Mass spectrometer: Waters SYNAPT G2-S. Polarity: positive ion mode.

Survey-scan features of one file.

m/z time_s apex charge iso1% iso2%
501.7611 1211 4.1e2 - - -
397.8002 1211 3.7e2 - - -
361.8209 1211 3.6e2 - - -
306.8919 1211 2.8e2 - - -
613.1564 1211 2.7e2 - - -
459.7964 1211 2.2e2 - - -
396.7954 1215 6.1e2 - - -
330.8502 1215 5.6e2 - - -
268.8742 1215 4.8e2 - - -
338.8480 1215 4.1e2 - - -
363.8203 1215 4.0e2 - - -
405.8477 1215 3.5e2 - - -
438.8188 1215 3.5e2 - - -
286.9187 1215 3.2e2 - - -
410.7893 1215 2.9e2 - - -
345.8256 1215 2.7e2 - - -
266.8810 1215 2.3e2 - - -
447.7666 1215 2.3e2 - - -
376.8437 1215 2.2e2 - - -
324.8290 1218 6.8e2 - - -
380.8248 1218 5.5e2 - - -
319.8575 1218 4.9e2 - - -
302.0771 1218 4.9e2 - - -
404.8057 1218 4.2e2 - - -
387.8028 1218 3.6e2 - - -
456.7583 1218 3.3e2 - - -
489.7377 1218 2.2e2 - - -
336.8594 1223 6.6e2 - - -
408.8261 1223 4.7e2 - - -
309.8518 1223 4.6e2 - - -
226.9031 1223 3.8e2 - - -
276.9236 1223 3.4e2 - - -
383.8096 1223 3.4e2 - - -
311.8318 1223 2.8e2 - - -
262.8602 1226 1.1e3 - - -
425.7962 1226 5.5e2 - - -
368.8293 1226 5.2e2 - - -
314.8690 1226 4.7e2 - - -
267.8721 1226 4.4e2 - - -
280.8667 1226 4.0e2 - - -
157.8966 1226 2.9e2 - - -
247.8831 1226 2.8e2 - - -
332.9468 1226 2.8e2 - - -
485.7968 1226 2.7e2 - - -
316.8685 1231 6.2e2 - - -
325.8309 1231 5.2e2 - - -
248.8814 1231 4.8e2 - - -
477.7750 1231 4.3e2 - - -
387.8366 1231 4.2e2 - - -
282.9076 1231 4.2e2 - - -
269.9063 1231 4.1e2 - - -
312.8625 1231 3.1e2 - - -
477.8047 1231 2.5e2 - - -
479.7448 1231 2.5e2 - - -
552.7314 1231 2.4e2 - - -
399.8011 1234 9.1e2 - - -
296.9031 1234 5.6e2 - - -
552.7434 1234 5.3e2 - - -
241.8852 1234 5.1e2 - - -
260.8852 1234 4.7e2 - - -
270.9039 1234 4.6e2 - - -
275.8851 1234 3.5e2 - - -
445.8026 1234 3.2e2 - - -
312.8417 1234 2.7e2 - - -
282.8627 1234 1.9e2 - - -
289.8594 1239 4.9e2 - - -
447.8077 1239 4.7e2 - - -
281.0981 1239 3.1e2 - - -
362.8784 1239 2.9e2 - - -
414.2674 1242 6.8e2 - - -
311.8369 1242 6.0e2 - - -
385.8061 1242 5.7e2 - - -
409.8143 1242 5.3e2 - - -
376.8485 1242 5.2e2 - - -
393.8273 1242 4.2e2 - - -
343.8297 1242 4.2e2 - - -
437.8198 1242 4.2e2 - - -
319.8210 1242 3.4e2 - - -
283.8815 1242 2.4e2 - - -
273.8902 1242 2.0e2 - - -
195.9103 1246 1.8e3 - - -
357.8398 1246 6.0e2 - - -
347.8136 1246 4.8e2 - - -
484.7628 1246 3.3e2 - - -
486.8648 1246 3.1e2 - - -
457.7733 1246 3.0e2 - - -
369.8318 1251 1.1e3 - - -
345.8522 1251 6.1e2 - - -
353.8329 1251 5.9e2 - - -
281.8617 1251 5.8e2 - - -
554.7463 1251 3.8e2 - - -
310.8733 1251 3.5e2 - - -
280.9062 1251 3.4e2 - - -
305.8615 1251 2.8e2 - - -
462.7788 1251 2.8e2 - - -
302.8859 1254 5.5e2 - - -
208.9108 1254 4.7e2 - - -
309.9355 1254 4.5e2 - - -
391.8123 1254 4.4e2 - - -
263.8671 1254 4.1e2 - - -
